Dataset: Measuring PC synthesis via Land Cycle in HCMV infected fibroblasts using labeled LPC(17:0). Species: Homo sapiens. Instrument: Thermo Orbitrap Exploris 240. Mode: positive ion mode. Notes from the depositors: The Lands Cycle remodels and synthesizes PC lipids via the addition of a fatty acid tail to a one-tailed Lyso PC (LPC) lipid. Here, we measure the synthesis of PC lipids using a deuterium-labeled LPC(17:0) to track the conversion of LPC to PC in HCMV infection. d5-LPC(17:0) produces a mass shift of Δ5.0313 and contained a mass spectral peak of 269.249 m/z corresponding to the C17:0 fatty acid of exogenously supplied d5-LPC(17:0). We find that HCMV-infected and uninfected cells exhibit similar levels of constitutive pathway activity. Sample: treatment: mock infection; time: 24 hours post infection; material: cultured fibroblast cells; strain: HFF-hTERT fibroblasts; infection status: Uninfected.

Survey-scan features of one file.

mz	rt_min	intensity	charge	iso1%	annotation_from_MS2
726.7123	12.29	1.3e6	1	58
718.6496	12.30	1.5e6	1	54	C49H84NO2+
961.8982	12.34	6.3e7	-	-
881.7561	12.34	1.9e7	1	61
1736.5715	12.34	1.3e7	1	64
918.8479	12.34	1.3e7	1	56
1740.5214	12.34	4.1e6	1	128
949.7444	12.34	2.2e6	1	57
603.5344	12.34	1.9e6	1	41
897.7301	12.34	1.5e6	-	-
577.5188	12.35	3.0e6	1	55
876.8012	12.37	4.8e8	1	61	TG 52:2, C55H102O6 [M+NH4]+
960.8949	12.37	9.5e7	-	-
946.8791	12.37	2.4e7	1	71
962.9015	12.37	2.3e7	1	25
369.3516	12.37	2.2e7	1	33	C27H45+
668.6338	12.37	1.9e7	1	47	CE 18:1, C45H78O2 [M+NH4]+
1735.5678	12.37	1.1e7	-	-
932.8635	12.37	5.0e6	1	58
1319.2341	12.37	4.4e6	1	92
752.7278	12.37	4.0e6	1	50
673.5891	12.37	3.9e6	1	60
1738.5780	12.37	3.7e6	1	32
1532.3552	12.37	1.5e6	1	139
902.8167	12.45	1.1e8	1	62	TG 54:3, C57H104O6 [M+NH4]+
958.8790	12.45	1.9e6	1	70
986.9105	12.46	3.7e7	1	69
907.7718	12.46	1.3e7	1	63
972.8949	12.46	8.8e6	1	66
944.8636	12.46	4.3e6	1	68
926.8167	12.46	3.3e6	1	63	TG 56:5, C59H104O6 [M+NH4]+
929.8290	12.46	1.9e6	1	59
923.7456	12.46	1.5e6	1	56
864.8014	12.47	2.4e6	1	63
694.6496	12.49	3.2e6	1	53
778.7435	12.51	2.4e6	1	62
699.6052	12.51	1.7e6	1	54
890.8171	12.58	2.5e6	1	70	TG 53:2, C56H104O6 [M+NH4]+
975.9136	12.59	1.4e6	1	38
852.8016	12.60	8.7e6	1	58
857.7569	12.60	1.9e6	1	54
928.8324	12.60	1.8e6	-	-	TG 56:4, C59H106O6 [M+NH4]+
936.8952	12.62	9.1e6	1	66
922.8795	12.62	2.2e6	1	68
1012.9264	12.62	1.6e6	1	76
720.6655	12.66	1.6e6	1	55	C49H86NO2+
883.7721	12.69	1.3e7	1	58	C55H104O6 [M+Na]+
878.8170	12.70	9.2e7	1	60
962.9106	12.70	4.5e7	1	70
948.8952	12.70	1.0e7	1	67
920.8638	12.70	4.9e6	1	65
934.8792	12.70	2.3e6	1	69
899.7465	12.70	1.4e6	1	60
904.8326	12.77	5.7e7	1	64	TG 54:2, C57H106O6 [M+NH4]+
988.9262	12.77	3.1e7	1	70
909.7878	12.77	9.4e6	1	61	C57H106NaO6+
974.9108	12.77	6.9e6	1	69
946.8793	12.77	3.5e6	1	69
675.6050	12.77	1.8e6	1	55
930.8483	12.84	2.1e6	1	79
369.3516	12.84	2.0e6	1	29
696.6654	12.84	1.9e6	1	52
1014.9421	12.84	1.5e6	1	76
701.6206	12.85	2.0e6	1	52
780.7594	12.85	1.9e6	1	59
880.8328	13.01	3.2e6	1	63	TG 52:0, C55H106O6 [M+NH4]+
964.9264	13.02	2.7e6	1	70
906.8484	13.09	4.3e6	1	65	TG 54:1, C57H108O6 [M+NH4]+
990.9421	13.09	3.7e6	1	70
911.8037	13.09	1.2e6	1	65
908.8642	13.40	1.4e6	1	64	TG 54:0, C57H110O6 [M+NH4]+
836.8220	13.75	1.9e6	1	68
752.7282	13.75	1.6e6	1	55
757.6834	13.75	1.4e6	1	53
864.8532	14.17	1.5e6	1	69
780.7594	14.17	1.2e6	1	57
670.5981	17.14	1.5e6	-	-	C40H80NO6+
256.2635	17.68	2.9e6	-	-
399.1779	17.68	2.3e6	-	-
284.2948	17.68	2.0e6	-	-
394.2225	17.95	1.2e6	1	23
441.2248	19.30	1.2e6	-	-
492.4047	21.34	2.8e6	1	34
760.5854	22.36	1.1e7	1	46
786.6011	22.36	4.8e6	1	52	PC 36:2, C44H84NO8P [M+H]+
788.6162	22.36	2.8e6	1	47
732.5543	22.36	2.4e6	1	47
734.5700	22.36	2.2e6	1	46
758.5700	22.36	2.0e6	1	46
760.5853	22.41	5.1e6	1	48
786.6010	22.41	2.4e6	1	46
760.5856	22.52	1.7e6	1	45
256.2634	27.05	7.7e6	1	18
284.2947	27.26	6.9e6	1	19
492.4046	27.49	5.9e6	1	33
478.3890	27.49	1.3e6	-	-
391.2844	27.51	8.6e6	1	26
413.2663	27.53	3.5e6	1	27
338.3418	27.59	3.5e6	1	24	C22H44NO+
